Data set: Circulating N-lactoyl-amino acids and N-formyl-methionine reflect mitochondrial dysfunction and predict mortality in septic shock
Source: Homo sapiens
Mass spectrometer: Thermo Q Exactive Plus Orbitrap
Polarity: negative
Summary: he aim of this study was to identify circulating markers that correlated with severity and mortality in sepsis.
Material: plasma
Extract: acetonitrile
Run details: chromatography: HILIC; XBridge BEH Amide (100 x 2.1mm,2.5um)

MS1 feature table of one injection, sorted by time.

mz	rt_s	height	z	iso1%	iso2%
356.140	192	1.2e5	-	-	-
304.896	192	1.1e5	-	-	-
571.207	192	1.1e5	-	-	-
171.832	192	1.1e5	-	-	-
245.025	192	1.0e5	-	-	-
464.114	192	9.9e4	-	-	-
149.987	192	9.8e4	-	-	-
277.119	192	9.7e4	-	-	-
302.899	192	8.5e4	-	-	-
160.868	192	6.1e4	-	-	-
304.003	192	6.1e4	-	-	-
132.020	192	4.8e4	-	-	-
136.892	193	1.1e6	-	-	-
152.884	193	1.1e6	-	-	-
150.887	193	1.0e6	-	-	-
143.035	193	8.3e5	-	-	-
111.020	193	5.7e5	-	-	-
159.030	193	5.0e5	-	-	-
175.025	193	4.9e5	-	-	-
246.044	193	4.5e5	-	-	-
154.881	193	3.2e5	-	-	-
239.081	193	2.4e5	-	-	-
169.834	193	2.3e5	-	-	-
737.261	193	2.2e5	-	-	-
132.900	193	2.2e5	-	-	-
225.007	193	2.2e5	-	-	-
226.997	193	1.9e5	-	-	-
355.104	193	1.8e5	-	-	-
166.028	193	1.7e5	-	-	-
112.041	193	1.6e5	-	-	-
245.139	193	1.5e5	-	-	-
112.091	193	1.4e5	-	-	-
333.997	193	1.4e5	-	-	-
83.014	193	1.3e5	-	-	-
473.136	193	1.2e5	-	-	-
166.861	193	1.2e5	-	-	-
224.819	193	9.6e4	-	-	-
315.120	193	8.5e4	-	-	-
320.164	193	7.3e4	-	-	-
344.157	193	6.9e4	-	-	-
